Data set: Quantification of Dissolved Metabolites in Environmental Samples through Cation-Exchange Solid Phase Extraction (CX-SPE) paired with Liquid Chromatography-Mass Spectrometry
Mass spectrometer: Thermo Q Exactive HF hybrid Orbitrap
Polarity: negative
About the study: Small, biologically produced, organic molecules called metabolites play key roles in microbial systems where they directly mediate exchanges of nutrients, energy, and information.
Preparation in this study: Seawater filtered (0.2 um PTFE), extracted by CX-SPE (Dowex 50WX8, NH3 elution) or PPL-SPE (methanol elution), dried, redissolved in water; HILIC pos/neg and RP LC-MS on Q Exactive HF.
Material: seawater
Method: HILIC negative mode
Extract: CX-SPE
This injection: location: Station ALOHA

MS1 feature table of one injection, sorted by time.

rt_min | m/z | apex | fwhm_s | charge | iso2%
9.28 | 364.890 | 9.1e4 | 12 | - | -
9.28 | 119.061 | 7.9e4 | 28 | - | -
9.28 | 136.891 | 6.0e4 | 7 | - | -
9.28 | 227.139 | 5.6e4 | 25 | - | -
9.28 | 204.089 | 5.5e4 | 31 | - | -
9.28 | 120.019 | 5.3e4 | 7 | - | -
9.30 | 114.055 | 1.7e5 | 10 | - | -
9.32 | 177.981 | 1.9e5 | 10 | - | -
9.33 | 257.940 | 1.3e5 | 11 | - | -
9.33 | 197.020 | 1.2e5 | 11 | - | -
9.33 | 135.029 | 1.1e5 | 25 | - | -
9.33 | 94.963 | 4.5e4 | 15 | - | -
9.35 | 241.010 | 3.1e5 | 11 | - | -
9.35 | 121.099 | 1.8e5 | 10 | - | -
9.36 | 132.029 | 1.3e5 | 12 | - | -
9.36 | 193.050 | 1.1e5 | 13 | - | -
9.36 | 164.038 | 5.3e4 | 20 | - | -
9.36 | 120.093 | 5.1e4 | 9 | - | -
9.38 | 210.059 | 1.8e5 | 28 | - | -
9.38 | 94.997 | 4.9e4 | 6 | - | -
9.39 | 82.960 | 7.6e4 | 13 | - | -
9.39 | 142.040 | 4.6e4 | 22 | - | -
9.39 | 173.035 | 4.5e4 | 31 | - | -
9.41 | 110.975 | 3.2e5 | 7 | - | -
9.41 | 149.060 | 6.3e4 | 28 | - | -
9.41 | 284.942 | 6.2e4 | 8 | - | -
9.41 | 166.014 | 5.0e4 | 9 | - | -
9.41 | 139.975 | 4.4e4 | 22 | - | -
9.42 | 107.043 | 3.2e5 | 25 | - | -
9.42 | 198.078 | 1.8e5 | 7 | - | -
9.42 | 144.056 | 1.6e5 | 8 | - | -
9.42 | 172.062 | 1.6e5 | 6 | - | -
9.42 | 149.046 | 1.5e5 | 7 | - | -
9.42 | 202.073 | 1.5e5 | 5 | - | -
9.42 | 210.079 | 1.3e5 | 6 | - | -
9.42 | 116.024 | 1.2e5 | 7 | - | -
9.42 | 216.089 | 1.1e5 | 7 | - | -
9.42 | 161.083 | 1.0e5 | 6 | - | -
9.42 | 135.067 | 9.2e4 | 7 | - | -
9.42 | 133.059 | 9.0e4 | 7 | - | -
9.42 | 174.067 | 6.2e4 | 22 | - | -
9.42 | 94.040 | 5.9e4 | 4 | - | -
9.42 | 146.055 | 5.8e4 | 10 | - | -
9.42 | 84.027 | 5.7e4 | 8 | - | -
9.42 | 151.051 | 5.4e4 | 16 | - | -
9.42 | 188.057 | 4.8e4 | 20 | - | -
9.42 | 421.170 | 4.3e4 | 24 | - | -
9.42 | 193.073 | 4.3e4 | 16 | - | -
9.44 | 243.172 | 4.6e4 | 10 | - | -
9.46 | 215.056 | 6.2e4 | 109 | - | -
9.47 | 228.070 | 4.3e4 | 32 | - | -
9.49 | 87.044 | 2.2e5 | 749 | - | -
9.49 | 61.017 | 1.4e5 | 14 | - | -
9.49 | 78.973 | 5.2e4 | 35 | - | -
9.49 | 233.155 | 4.9e4 | 41 | - | -
9.50 | 143.034 | 2.8e5 | 14 | - | -
9.50 | 99.044 | 9.9e4 | 12 | - | -
9.52 | 77.968 | 2.2e5 | 622 | - | -
9.52 | 157.012 | 4.3e4 | 23 | - | -
9.53 | 125.899 | 6.6e4 | 9 | - | -
9.53 | 156.996 | 5.3e4 | 22 | - | -
9.53 | 108.995 | 4.4e4 | 33 | - | -
9.55 | 135.044 | 3.1e5 | 12 | - | -
9.55 | 140.071 | 2.0e5 | 147 | - | -
9.55 | 141.000 | 1.3e5 | 173 | - | -
9.55 | 179.997 | 5.3e4 | 8 | - | -
9.55 | 221.045 | 4.7e4 | 10 | - | -
9.57 | 114.935 | 1.5e5 | 6 | - | -
9.57 | 167.053 | 1.4e5 | 27 | - | -
9.57 | 212.132 | 8.3e4 | 47 | - | -
9.57 | 94.997 | 5.3e4 | 50 | - | -
9.57 | 188.094 | 4.8e4 | 19 | - | -
9.57 | 61.004 | 4.8e4 | 8 | - | -
9.60 | 108.019 | 1.4e5 | 7 | - | -
9.60 | 212.020 | 6.0e4 | 7 | - | -
9.60 | 76.987 | 4.4e4 | 6 | - | -
9.60 | 200.057 | 4.3e4 | 15 | - | -
9.60 | 104.024 | 4.3e4 | 5 | - | -
9.63 | 84.027 | 5.0e4 | 12 | - | -
9.64 | 116.034 | 4.8e4 | 17 | - | -
9.64 | 237.090 | 4.4e4 | 18 | - | -
9.66 | 167.053 | 1.2e5 | 5 | - | -
9.67 | 114.935 | 1.5e5 | 16 | - | -
9.67 | 215.997 | 5.1e4 | 16 | - | -
9.67 | 268.902 | 5.0e4 | 18 | - | -
9.67 | 93.017 | 4.4e4 | 44 | - | -
9.69 | 61.115 | 1.5e5 | 8 | - | -
9.69 | 166.022 | 8.1e4 | 37 | - | -
9.69 | 61.027 | 7.2e4 | 8 | - | -
9.69 | 212.877 | 4.8e4 | 21 | - | -
9.69 | 211.278 | 4.5e4 | 57 | - | -
9.72 | 61.001 | 3.3e5 | 4 | - | -
9.74 | 212.018 | 7.0e4 | 39 | - | -
9.74 | 207.050 | 4.3e4 | 20 | - | -
9.75 | 167.053 | 1.0e5 | 11 | - | -
9.75 | 182.994 | 6.3e4 | 17 | - | -
9.77 | 118.014 | 2.3e5 | 10 | - | -
9.77 | 339.201 | 5.5e4 | 26 | - | -
9.78 | 61.996 | 2.9e5 | 10 | - | -
9.78 | 216.993 | 5.7e4 | 8 | - | -
9.80 | 138.981 | 1.1e5 | 11 | - | -
9.80 | 227.137 | 6.0e4 | 32 | - | -
9.83 | 93.008 | 1.5e5 | 7 | - | -
9.83 | 119.061 | 8.8e4 | 7 | - | -
9.85 | 270.996 | 1.4e5 | 15 | - | -
9.88 | 61.027 | 7.2e4 | 39 | - | -
9.88 | 113.060 | 5.9e4 | 19 | - | -
9.88 | 94.997 | 4.8e4 | 38 | - | -
9.89 | 87.019 | 2.1e5 | 9 | - | -
9.89 | 207.030 | 1.2e5 | 10 | - | -
9.89 | 125.899 | 7.6e4 | 19 | - | -
9.89 | 108.045 | 5.3e4 | 12 | - | -
9.91 | 163.040 | 4.7e4 | 14 | - | -
9.91 | 364.890 | 4.4e4 | 5 | - | -
9.94 | 76.987 | 1.3e5 | 6 | - | -
9.94 | 69.008 | 9.4e4 | 5 | - | -
9.94 | 76.003 | 6.2e4 | 16 | - | -
9.96 | 184.001 | 6.7e4 | 12 | - | -
9.96 | 537.213 | 5.6e4 | 96 | - | -
9.99 | 340.944 | 5.0e4 | 15 | - | -
10.00 | 210.008 | 5.6e4 | 8 | - | -
10.00 | 166.022 | 5.4e4 | 9 | - | -
10.00 | 94.962 | 5.3e4 | 38 | - | -
10.07 | 61.115 | 1.5e5 | 10 | - | -
10.07 | 134.864 | 9.0e4 | 5 | - | -
10.07 | 229.029 | 7.5e4 | 29 | - | -
10.08 | 158.072 | 3.3e5 | 4 | - | -
10.08 | 178.062 | 3.3e5 | 4 | - | -
10.08 | 119.024 | 3.2e5 | 4 | - | -
10.08 | 161.046 | 3.2e5 | 4 | - | -
10.08 | 138.066 | 3.1e5 | 11 | - | -
10.08 | 254.116 | 3.0e5 | 6 | - | -
10.08 | 93.008 | 2.9e5 | 4 | - | -
10.08 | 148.952 | 2.9e5 | 5 | - | -
10.08 | 110.035 | 2.9e5 | 39 | - | -
10.08 | 174.078 | 2.8e5 | 4 | - | -
10.08 | 158.047 | 2.8e5 | 4 | - | -
10.08 | 183.067 | 2.8e5 | 4 | - | -
10.08 | 146.035 | 2.7e5 | 4 | - | -
10.08 | 191.094 | 2.6e5 | 4 | - | -
10.08 | 134.072 | 2.6e5 | 4 | - | -
10.08 | 173.046 | 2.6e5 | 6 | - | -
10.08 | 97.040 | 2.6e5 | 12 | - | -
10.08 | 210.079 | 2.5e5 | 4 | - | -
10.08 | 228.089 | 2.5e5 | 4 | - | -
10.08 | 215.105 | 2.5e5 | 6 | - | -
10.08 | 174.067 | 2.5e5 | 4 | - | -
10.08 | 94.040 | 2.4e5 | 4 | - | -
10.08 | 160.051 | 2.4e5 | 4 | - | -
10.08 | 161.083 | 2.4e5 | 4 | - | -
10.08 | 178.073 | 2.4e5 | 6 | - | -
10.08 | 137.035 | 2.4e5 | 11 | - | -
10.08 | 228.070 | 2.3e5 | 4 | - | -
10.08 | 149.083 | 2.2e5 | 5 | - | -
10.08 | 116.024 | 2.2e5 | 7 | - | -
10.08 | 151.062 | 2.2e5 | 5 | - | -
10.08 | 255.100 | 2.1e5 | 5 | - | -
10.08 | 239.106 | 2.1e5 | 4 | - | -
10.08 | 84.019 | 2.1e5 | 5 | - | -
10.08 | 172.991 | 2.0e5 | 4 | - | -
10.08 | 72.992 | 2.0e5 | 6 | - | -
10.08 | 190.073 | 2.0e5 | 4 | - | -
10.08 | 191.057 | 1.9e5 | 4 | - | -
10.08 | 169.052 | 1.9e5 | 5 | - | -
10.08 | 181.991 | 1.9e5 | 6 | - | -
10.08 | 151.051 | 1.8e5 | 4 | - | -
10.08 | 164.082 | 1.8e5 | 4 | - | -
10.08 | 203.094 | 1.8e5 | 4 | - | -
10.08 | 201.089 | 1.8e5 | 6 | - | -
10.08 | 156.056 | 1.8e5 | 5 | - | -
10.08 | 199.074 | 1.8e5 | 5 | - | -
10.08 | 200.058 | 1.8e5 | 4 | - | -
10.08 | 155.036 | 1.8e5 | 5 | - | -
10.08 | 272.019 | 1.8e5 | 53 | - | -
10.08 | 224.094 | 1.8e5 | 4 | - | -
10.08 | 137.986 | 1.8e5 | 6 | - | -
10.08 | 125.035 | 1.7e5 | 11 | - | -
10.08 | 211.074 | 1.7e5 | 4 | - | -
10.08 | 162.078 | 1.7e5 | 4 | - | -
10.08 | 176.083 | 1.7e5 | 6 | - | -
10.08 | 182.009 | 1.7e5 | 6 | - | -
10.08 | 257.116 | 1.7e5 | 6 | - | -
10.08 | 217.073 | 1.7e5 | 5 | - | -
10.08 | 237.090 | 1.6e5 | 5 | - | -
10.08 | 165.078 | 1.6e5 | 4 | - | -
10.08 | 249.970 | 1.6e5 | 4 | - | -
10.08 | 152.046 | 1.6e5 | 5 | - | -
10.08 | 243.100 | 1.6e5 | 4 | - | -
10.08 | 110.071 | 1.6e5 | 5 | - | -
10.08 | 164.046 | 1.6e5 | 5 | - | -
10.08 | 188.094 | 1.6e5 | 4 | - | -
10.08 | 139.051 | 1.6e5 | 4 | - | -
10.08 | 188.057 | 1.6e5 | 4 | - | -
10.08 | 113.035 | 1.5e5 | 8 | - | -
10.08 | 167.053 | 1.5e5 | 16 | - | -
10.08 | 158.035 | 1.5e5 | 6 | - | -
10.08 | 88.003 | 1.5e5 | 5 | - | -
10.08 | 180.077 | 1.5e5 | 6 | - | -
10.08 | 346.872 | 1.5e5 | 4 | - | -
10.08 | 242.105 | 1.5e5 | 4 | - | -
